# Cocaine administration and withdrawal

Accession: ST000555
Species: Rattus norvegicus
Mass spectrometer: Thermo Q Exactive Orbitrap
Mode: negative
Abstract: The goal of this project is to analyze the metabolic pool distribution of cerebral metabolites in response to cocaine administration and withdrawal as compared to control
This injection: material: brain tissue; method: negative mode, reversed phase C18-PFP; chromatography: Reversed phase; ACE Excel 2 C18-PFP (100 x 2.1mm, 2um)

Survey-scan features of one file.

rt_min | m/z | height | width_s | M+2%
5.88 | 872.3 | 1.0e4 | 2 | -
5.88 | 681.4 | 9.2e3 | 12 | -
5.88 | 358.0 | 9.2e3 | 4 | -
5.88 | 886.7 | 9.0e3 | 3 | -
5.88 | 587.4 | 8.4e3 | 4 | -
5.88 | 899.8 | 6.7e3 | 2 | -
5.88 | 843.4 | 6.2e3 | 6 | -
5.88 | 940.1 | 6.1e3 | 7 | -
5.88 | 612.7 | 5.8e3 | 3 | -
5.88 | 920.0 | 5.5e3 | 4 | -
5.88 | 925.8 | 5.4e3 | 3 | -
5.88 | 634.8 | 3.3e4 | 25 | -
5.88 | 670.8 | 2.9e4 | 13 | -
5.88 | 662.8 | 2.6e4 | 23 | -
5.88 | 673.3 | 1.4e4 | 3 | -
5.88 | 325.3 | 1.3e4 | 3 | -
5.88 | 554.6 | 1.2e4 | 2 | -
5.88 | 900.5 | 1.1e4 | 2 | -
5.88 | 678.9 | 8.4e3 | 2 | -
5.88 | 638.5 | 7.7e3 | 5 | -
5.88 | 585.5 | 6.0e3 | 4 | -
5.88 | 466.5 | 5.8e3 | 4 | -
5.88 | 545.4 | 5.7e3 | 4 | -
5.88 | 340.3 | 5.3e3 | 7 | -
5.89 | 682.0 | 1.4e4 | 10 | -
5.89 | 326.3 | 1.2e4 | 5 | -
5.89 | 775.7 | 1.1e4 | 3 | -
5.89 | 805.2 | 1.0e4 | 2 | -
5.89 | 957.5 | 9.8e3 | 4 | -
5.89 | 399.9 | 8.7e3 | 3 | -
5.89 | 802.1 | 6.4e3 | 3 | -
5.89 | 772.5 | 5.6e3 | 4 | -
5.90 | 368.4 | 2.7e4 | 5 | -
5.90 | 582.0 | 1.9e4 | 3 | -
5.90 | 377.4 | 1.4e4 | 4 | -
5.90 | 889.9 | 1.3e4 | 9 | -
5.90 | 399.2 | 1.3e4 | 8 | -
5.90 | 539.5 | 1.0e4 | 8 | -
5.90 | 785.1 | 7.2e3 | 6 | -
5.90 | 735.5 | 7.0e3 | 7 | -
5.90 | 145.0 | 6.7e3 | 4 | -
5.90 | 407.5 | 5.2e3 | 2 | -
5.91 | 630.9 | 3.3e4 | 4 | -
5.91 | 656.4 | 2.5e4 | 4 | -
5.91 | 595.5 | 2.0e4 | 3 | -
5.91 | 885.5 | 1.6e4 | 4 | -
5.91 | 792.5 | 1.4e4 | 6 | -
5.91 | 371.6 | 1.1e4 | 2 | -
5.91 | 854.4 | 7.6e3 | 3 | -
5.91 | 702.7 | 7.5e3 | 4 | -
5.91 | 610.1 | 6.6e3 | 4 | -
5.91 | 517.5 | 3.5e4 | 26 | -
5.91 | 337.4 | 2.3e4 | 3 | -
5.91 | 652.9 | 2.1e4 | 2 | -
5.91 | 635.8 | 2.1e4 | 11 | -
5.91 | 882.9 | 1.8e4 | 3 | -
5.91 | 597.2 | 9.6e3 | 3 | -
5.91 | 161.1 | 6.9e3 | 8 | -
5.91 | 924.1 | 6.8e3 | 4 | -
5.91 | 639.6 | 6.5e3 | 4 | -
5.91 | 436.5 | 5.2e3 | 3 | -
5.92 | 683.6 | 2.1e4 | 3 | -
5.92 | 433.2 | 2.1e4 | 3 | -
5.92 | 556.3 | 1.9e4 | 3 | -
5.92 | 943.6 | 1.9e4 | 6 | -
5.92 | 382.3 | 1.6e4 | 4 | -
5.92 | 341.3 | 8.3e3 | 3 | -
5.92 | 383.4 | 7.4e3 | 2 | -
5.92 | 308.6 | 7.4e3 | 5 | -
5.92 | 357.4 | 5.8e3 | 3 | -
5.92 | 748.7 | 5.3e3 | 3 | -
5.93 | 867.6 | 3.3e4 | 9 | -
5.93 | 903.6 | 1.7e4 | 5 | -
5.93 | 672.3 | 1.5e4 | 5 | -
5.93 | 309.4 | 1.4e4 | 2 | -
5.93 | 945.0 | 1.3e4 | 6 | -
5.93 | 541.7 | 1.1e4 | 3 | -
5.93 | 734.5 | 9.9e3 | 5 | -
5.93 | 798.2 | 8.1e3 | 7 | -
5.93 | 865.0 | 7.1e3 | 6 | -
5.93 | 805.7 | 7.0e3 | 2 | -
5.93 | 770.5 | 7.0e3 | 8 | -
5.93 | 239.2 | 6.1e3 | 6 | -
5.93 | 449.5 | 6.0e3 | 3 | -
5.93 | 640.4 | 5.6e3 | 3 | -
5.93 | 137.1 | 5.6e3 | 5 | -
5.93 | 745.5 | 5.4e3 | 3 | -
5.93 | 241.2 | 2.4e4 | 3 | -
5.93 | 952.8 | 1.9e4 | 3 | -
5.93 | 655.5 | 1.9e4 | 7 | -
5.93 | 890.4 | 1.4e4 | 11 | -
5.93 | 726.8 | 1.3e4 | 3 | -
5.93 | 85.0 | 1.3e4 | 22 | -
5.93 | 685.2 | 1.2e4 | 7 | -
5.93 | 443.4 | 8.0e3 | 4 | -
5.93 | 583.5 | 7.0e3 | 3 | -
5.93 | 348.4 | 6.9e3 | 5 | -
5.94 | 721.5 | 1.3e4 | 6 | -
5.94 | 958.9 | 8.6e3 | 2 | -
5.94 | 641.1 | 8.0e3 | 2 | -
5.94 | 185.1 | 7.2e3 | 6 | -
5.94 | 336.4 | 7.1e3 | 5 | -
5.94 | 950.5 | 6.8e3 | 3 | -
5.94 | 197.2 | 6.5e3 | 5 | -
5.94 | 463.5 | 5.4e3 | 9 | -
5.94 | 924.6 | 5.2e3 | 3 | -
5.95 | 352.5 | 1.5e4 | 4 | -
5.95 | 389.2 | 1.4e4 | 8 | -
5.95 | 815.8 | 1.4e4 | 5 | -
5.95 | 966.5 | 1.3e4 | 3 | -
5.95 | 904.9 | 1.2e4 | 5 | -
5.95 | 649.3 | 1.2e4 | 5 | -
5.95 | 667.5 | 1.0e4 | 4 | -
5.95 | 722.3 | 1.0e4 | 5 | -
5.95 | 647.9 | 1.0e4 | 3 | -
5.95 | 857.2 | 8.9e3 | 4 | -
5.95 | 431.5 | 7.5e3 | 3 | -
5.95 | 927.0 | 7.0e3 | 5 | -
5.95 | 425.3 | 6.8e3 | 4 | -
5.95 | 771.6 | 6.3e3 | 5 | -
5.95 | 520.6 | 6.2e3 | 6 | -
5.95 | 795.7 | 5.3e3 | 3 | -
5.96 | 405.4 | 1.6e4 | 6 | -
5.96 | 419.3 | 1.3e4 | 5 | -
5.96 | 394.5 | 1.2e4 | 7 | -
5.96 | 398.4 | 9.6e3 | 7 | -
5.96 | 672.9 | 9.6e3 | 5 | -
5.96 | 900.9 | 8.3e3 | 2 | -
5.96 | 765.5 | 8.0e3 | 4 | -
5.96 | 899.5 | 6.9e3 | 4 | -
5.96 | 879.4 | 6.6e3 | 4 | -
5.96 | 313.3 | 6.4e3 | 2 | -
5.96 | 546.7 | 5.7e3 | 5 | -
5.96 | 895.3 | 5.6e3 | 2 | -
5.96 | 549.6 | 5.2e3 | 2 | -
5.96 | 952.0 | 3.0e4 | 5 | -
5.96 | 629.5 | 2.0e4 | 7 | -
5.96 | 644.4 | 1.9e4 | 7 | -
5.96 | 732.5 | 1.8e4 | 5 | -
5.96 | 315.2 | 1.7e4 | 12 | -
5.96 | 671.7 | 1.4e4 | 4 | -
5.96 | 889.5 | 1.3e4 | 2 | -
5.96 | 423.4 | 1.3e4 | 3 | -
5.96 | 406.4 | 1.2e4 | 6 | -
5.96 | 364.4 | 1.2e4 | 8 | -
5.96 | 689.8 | 1.1e4 | 2 | -
5.96 | 394.9 | 9.7e3 | 4 | -
5.96 | 956.6 | 9.4e3 | 3 | -
5.96 | 427.3 | 8.2e3 | 3 | -
5.96 | 424.2 | 7.9e3 | 3 | -
5.96 | 591.6 | 6.6e3 | 3 | -
5.96 | 724.6 | 6.3e3 | 4 | -
5.96 | 896.3 | 6.2e3 | 6 | -
5.96 | 976.4 | 6.0e3 | 6 | -
5.96 | 691.3 | 5.7e3 | 3 | -
5.96 | 736.8 | 5.6e3 | 5 | -
5.96 | 501.4 | 5.2e3 | 2 | -
5.97 | 299.3 | 3.4e4 | 2 | -
5.97 | 376.2 | 3.2e4 | 3 | -
5.97 | 630.5 | 1.5e4 | 3 | -
5.97 | 157.1 | 1.4e4 | 5 | -
5.97 | 375.2 | 1.1e4 | 2 | -
5.97 | 620.7 | 1.0e4 | 6 | -
5.97 | 441.4 | 9.3e3 | 2 | -
5.97 | 793.5 | 8.6e3 | 3 | -
5.97 | 257.3 | 8.5e3 | 2 | -
5.97 | 219.3 | 8.4e3 | 3 | -
5.97 | 372.9 | 7.8e3 | 5 | -
5.97 | 221.2 | 6.1e3 | 8 | -
5.97 | 273.2 | 6.0e3 | 2 | -
5.97 | 518.6 | 1.7e4 | 15 | -
5.97 | 678.5 | 1.1e4 | 3 | -
5.97 | 448.5 | 9.8e3 | 2 | -
5.97 | 676.1 | 9.2e3 | 2 | -
5.97 | 231.2 | 8.6e3 | 4 | -
5.97 | 461.4 | 6.6e3 | 2 | -
5.98 | 890.9 | 1.5e4 | 4 | -
5.98 | 385.0 | 1.0e4 | 3 | -
5.98 | 764.7 | 8.9e3 | 11 | -
5.98 | 564.6 | 8.0e3 | 5 | -
5.98 | 361.3 | 7.4e3 | 6 | -
5.98 | 87.0 | 6.8e3 | 9 | -
5.98 | 565.5 | 5.4e3 | 4 | -
5.99 | 311.4 | 2.3e4 | 5 | -
5.99 | 823.4 | 1.8e4 | 9 | -
5.99 | 171.1 | 1.4e4 | 5 | -
5.99 | 829.6 | 1.3e4 | 10 | -
5.99 | 932.4 | 1.3e4 | 3 | -
5.99 | 881.4 | 1.2e4 | 3 | -
5.99 | 356.4 | 1.0e4 | 2 | -
5.99 | 910.2 | 1.0e4 | 2 | -
5.99 | 795.0 | 9.8e3 | 3 | -
5.99 | 714.6 | 9.7e3 | 7 | -
5.99 | 172.4 | 8.3e3 | 4 | -
5.99 | 967.1 | 8.1e3 | 3 | -
5.99 | 373.6 | 7.1e3 | 2 | -
5.99 | 411.4 | 6.4e3 | 3 | -
5.99 | 865.4 | 6.2e3 | 6 | -
5.99 | 521.8 | 5.9e3 | 2 | -
5.99 | 754.8 | 5.4e3 | 8 | -
